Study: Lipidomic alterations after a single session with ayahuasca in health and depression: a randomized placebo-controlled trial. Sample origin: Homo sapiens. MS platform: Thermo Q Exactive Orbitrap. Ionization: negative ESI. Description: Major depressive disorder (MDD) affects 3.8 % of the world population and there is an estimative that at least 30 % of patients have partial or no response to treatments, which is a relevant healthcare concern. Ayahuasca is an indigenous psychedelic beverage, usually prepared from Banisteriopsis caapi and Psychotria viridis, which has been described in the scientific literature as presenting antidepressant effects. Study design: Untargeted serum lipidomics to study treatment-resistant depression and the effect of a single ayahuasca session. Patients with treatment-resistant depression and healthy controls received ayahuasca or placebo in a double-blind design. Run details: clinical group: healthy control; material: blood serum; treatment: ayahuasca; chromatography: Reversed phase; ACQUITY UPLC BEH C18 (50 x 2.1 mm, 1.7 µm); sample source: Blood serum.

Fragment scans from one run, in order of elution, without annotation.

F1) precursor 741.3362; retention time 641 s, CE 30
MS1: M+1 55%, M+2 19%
59.014 4
61.988 7
68.996 37
94.925 1
112.986 100
113.989 2
141.017 1
304.964 1
377.004 4
378.004 1
615.270 4
616.272 2

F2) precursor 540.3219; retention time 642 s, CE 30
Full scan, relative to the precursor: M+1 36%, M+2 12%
59.014 88
60.017 5
61.018 1
61.988 100
149.010 2
167.020 1
217.003 4
374.990 2
388.275 2
478.327 12
479.326 12
480.326 3
481.320 1

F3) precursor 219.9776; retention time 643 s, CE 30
59.014 100
60.017 16
61.018 7
61.988 69
91.916 2
132.982 1
154.947 2
172.958 2
174.992 12
175.996 14
176.997 5
177.966 1
177.988 2
178.985 22
218.006 13
219.978 3

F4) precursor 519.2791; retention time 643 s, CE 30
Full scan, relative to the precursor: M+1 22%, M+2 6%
57.034 1
59.014 6
61.988 5
68.996 37
97.066 1
112.986 100
113.061 1
113.989 2
154.947 3
192.959 3
217.003 2
270.927 2
271.926 1
272.925 1
354.868 1
395.018 1
459.328 4
460.328 2
483.263 1

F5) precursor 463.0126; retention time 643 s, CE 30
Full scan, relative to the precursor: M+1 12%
57.034 1
59.014 32
61.988 8
73.029 1
97.066 1
141.017 2
174.992 7
217.003 100
217.037 1
218.006 7
296.951 1
297.153 2
299.006 8
367.358 2
381.375 2
405.286 2

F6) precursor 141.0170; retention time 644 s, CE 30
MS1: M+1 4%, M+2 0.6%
59.014 100
60.017 2

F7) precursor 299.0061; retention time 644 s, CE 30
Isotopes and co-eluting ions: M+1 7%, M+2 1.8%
59.014 52
60.017 1
174.992 23
175.996 1
217.003 100
218.006 7
239.059 1
297.153 8
297.243 3

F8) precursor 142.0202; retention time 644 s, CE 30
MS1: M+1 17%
59.014 100
60.017 3

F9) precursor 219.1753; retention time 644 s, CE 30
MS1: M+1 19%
59.014 100
60.017 11
61.018 3
61.988 27
132.982 2
172.958 1
174.992 37
175.996 11
176.997 2
178.985 6
217.003 20
219.175 66

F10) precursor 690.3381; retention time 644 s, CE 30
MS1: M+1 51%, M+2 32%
59.014 2
61.988 100
208.976 2
282.995 3
283.264 10
283.995 3
284.269 2
284.994 3
299.027 7
300.027 7
301.025 8
302.025 2
522.264 2
523.261 2
537.292 4
538.294 9
539.293 10
540.292 3
541.295 1
612.317 1
628.345 5
629.342 7
630.343 3

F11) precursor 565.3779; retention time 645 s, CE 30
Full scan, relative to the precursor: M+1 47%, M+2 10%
59.014 100
60.017 2
61.988 7
73.030 1
82.954 3
84.951 3
97.066 2
112.986 1
141.017 2
149.009 4
154.947 3
157.051 1
157.124 1
159.067 1
167.020 2
325.184 2
415.307 3
433.320 1
505.241 1
505.358 21
506.359 10
507.360 2
563.539 1

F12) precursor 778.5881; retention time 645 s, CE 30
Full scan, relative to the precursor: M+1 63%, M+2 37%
59.014 38
60.017 2
61.988 100
387.276 2
388.279 3
389.254 11
390.256 4
391.254 1
716.594 10
717.591 11
718.590 5
719.594 1

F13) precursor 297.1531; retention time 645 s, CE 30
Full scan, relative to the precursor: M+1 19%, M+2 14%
59.014 42
154.947 3
174.992 22
183.011 2
217.003 100
239.059 1
297.153 24

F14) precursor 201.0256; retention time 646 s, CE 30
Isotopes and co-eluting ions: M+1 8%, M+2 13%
59.014 100
60.017 3
125.097 1
157.035 9
158.037 1
159.015 5
160.977 2
174.993 7
199.170 4
201.025 18

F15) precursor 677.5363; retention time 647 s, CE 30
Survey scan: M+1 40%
59.014 100
60.017 2
61.988 14
141.017 1
199.170 2
473.283 2
615.271 3
616.273 3
617.270 3
618.269 1

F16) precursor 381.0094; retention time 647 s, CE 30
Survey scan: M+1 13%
59.014 16
61.988 8
174.992 11
217.003 100
218.006 7
254.906 1
283.264 8
284.268 2
297.153 2
299.007 2
299.259 2

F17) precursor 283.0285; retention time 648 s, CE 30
59.014 53
116.972 3
118.969 4
124.991 7
157.035 5
174.992 8
201.025 100
202.027 19
202.987 19
203.024 4
217.003 8
281.248 12

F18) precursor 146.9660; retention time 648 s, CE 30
59.014 3
61.988 100
83.050 2

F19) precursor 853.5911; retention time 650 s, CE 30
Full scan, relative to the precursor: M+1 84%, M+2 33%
61.988 11
447.243 5
448.244 2
449.225 1
465.253 100
466.255 32
467.253 5
777.540 1
793.569 17
794.571 11
795.570 2

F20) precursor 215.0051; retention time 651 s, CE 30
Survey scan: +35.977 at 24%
59.014 100
132.982 2
154.947 23
155.947 2
163.046 1
172.958 2
174.992 54
196.994 2
213.149 1
213.186 1
215.008 2

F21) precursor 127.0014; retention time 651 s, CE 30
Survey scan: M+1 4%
59.014 41
60.017 1
68.996 2
79.957 5
83.050 4
85.029 2
96.960 100
97.960 2
98.956 13
98.964 2
124.991 59

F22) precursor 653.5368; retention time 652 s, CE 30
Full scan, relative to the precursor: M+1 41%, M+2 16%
59.014 100
60.017 2
61.988 12
92.928 1
141.018 1
430.853 1
490.823 1
592.572 1

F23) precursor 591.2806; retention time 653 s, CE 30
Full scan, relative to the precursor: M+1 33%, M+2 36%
57.034 3
59.014 12
61.988 23
68.996 39
87.009 2
92.928 2
94.925 2
97.066 2
99.045 2
112.986 100
113.061 2
113.989 1
116.972 2
141.017 3
143.071 1
169.088 1
185.028 2
185.120 2
185.155 2
217.003 2
226.987 6
270.928 2
350.938 1
368.894 3
368.947 2
386.904 4
408.815 1
423.424 2
465.256 2
466.256 1
468.907 3
493.500 3
494.503 2
507.516 2
508.518 2
555.304 1

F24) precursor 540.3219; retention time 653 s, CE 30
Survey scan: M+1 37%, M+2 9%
59.014 78
60.017 4
61.018 2
61.988 100
149.009 2
167.020 1
217.003 8
374.993 3
388.276 2
389.257 1
478.328 11
479.326 9
480.329 3

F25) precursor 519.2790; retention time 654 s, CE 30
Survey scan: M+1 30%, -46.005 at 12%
57.034 1
59.014 7
61.988 7
68.996 38
97.066 2
99.045 1
112.986 100
113.061 1
113.989 2
154.947 2
192.958 3
217.003 2
270.926 2
271.927 2
381.374 1
395.017 1
400.937 1
423.424 2
459.328 3
460.329 1
483.261 1

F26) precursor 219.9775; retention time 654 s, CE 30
59.014 100
60.017 17
61.018 8
61.988 79
91.914 2
91.920 2
139.007 1
154.947 1
172.958 2
174.992 9
175.996 17
176.999 6
178.985 22
218.006 15
219.978 2

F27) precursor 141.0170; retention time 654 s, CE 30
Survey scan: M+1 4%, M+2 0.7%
59.014 100
60.017 3

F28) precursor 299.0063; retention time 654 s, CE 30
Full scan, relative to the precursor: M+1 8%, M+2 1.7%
59.014 52
60.017 1
174.992 23
175.996 1
183.013 1
217.003 100
218.006 9
239.060 1
257.715 1
297.153 10
297.244 4
297.281 1

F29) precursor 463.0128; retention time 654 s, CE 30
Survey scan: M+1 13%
59.014 26
61.988 8
97.066 1
113.061 1
141.017 2
174.992 7
217.003 100
217.038 1
218.006 8
297.152 1
299.006 9
367.360 1
381.374 1
405.286 1

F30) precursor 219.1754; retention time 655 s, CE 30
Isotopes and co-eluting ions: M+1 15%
59.014 100
60.017 11
61.018 3
61.988 30
132.982 2
174.992 35
175.996 11
176.999 2
178.985 6
217.003 19
219.175 76

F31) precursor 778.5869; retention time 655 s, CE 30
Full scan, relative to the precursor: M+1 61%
59.014 36
60.017 2
61.988 100
387.275 2
388.278 3
389.254 12
390.256 4
391.257 1
405.285 1
716.594 11
717.591 11
718.592 5
719.584 2

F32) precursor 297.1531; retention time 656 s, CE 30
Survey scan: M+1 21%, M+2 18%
59.014 41
154.947 2
174.992 22
183.012 2
215.005 1
217.003 100
297.153 33

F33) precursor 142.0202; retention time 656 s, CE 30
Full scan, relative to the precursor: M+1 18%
59.014 100
60.017 3
61.988 1

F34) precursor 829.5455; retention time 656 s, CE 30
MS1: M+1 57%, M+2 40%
59.014 6
61.988 21
68.996 34
82.954 1
92.928 2
112.986 100
113.989 2
116.972 1
141.017 2
465.253 22
466.256 6
467.249 1
793.570 6
794.570 2

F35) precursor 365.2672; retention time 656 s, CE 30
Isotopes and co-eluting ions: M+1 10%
57.034 1
59.014 35
60.017 1
61.988 10
96.960 2
97.066 2
99.045 1
116.972 3
118.970 7
119.947 2
124.991 4
141.017 2
174.992 6
199.171 1
201.025 27
202.027 5
202.987 31
203.024 3
207.012 2
217.003 26
227.202 10
228.205 2
269.248 6
270.252 1
274.881 4
275.881 1
281.249 1
283.198 1
283.264 100
284.267 19
292.891 7
293.890 1
297.152 2
304.965 4
306.848 4
365.269 17

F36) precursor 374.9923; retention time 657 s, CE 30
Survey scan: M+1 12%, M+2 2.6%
59.014 36
61.988 4
87.009 2
97.066 2
141.017 1
143.071 2
174.992 19
217.003 100
218.006 7
226.987 4
232.925 3
254.907 2
274.881 5
275.881 1
292.892 3
314.873 8
315.873 2
316.870 1
332.883 2
356.920 1
374.991 3

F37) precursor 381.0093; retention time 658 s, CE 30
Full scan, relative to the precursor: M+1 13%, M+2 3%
59.014 17
61.988 7
174.992 11
217.003 100
218.006 7
241.217 1
254.906 1
283.264 9
284.268 3
297.153 3
299.005 1
299.259 3

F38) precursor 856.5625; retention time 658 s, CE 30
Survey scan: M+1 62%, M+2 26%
61.988 100
141.017 5
447.243 1
448.244 2
449.243 1
465.253 24
466.255 34
467.252 24
468.253 7
469.253 1
794.572 8
795.571 7
796.572 3
797.570 1

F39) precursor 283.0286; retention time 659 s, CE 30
59.014 54
116.972 5
118.969 5
124.991 6
157.036 7
174.992 6
201.025 100
202.027 20
202.987 15
203.023 5
217.003 9
239.201 4
281.248 16

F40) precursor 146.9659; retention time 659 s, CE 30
59.014 3
61.988 100
83.050 2
145.050 1
146.966 1
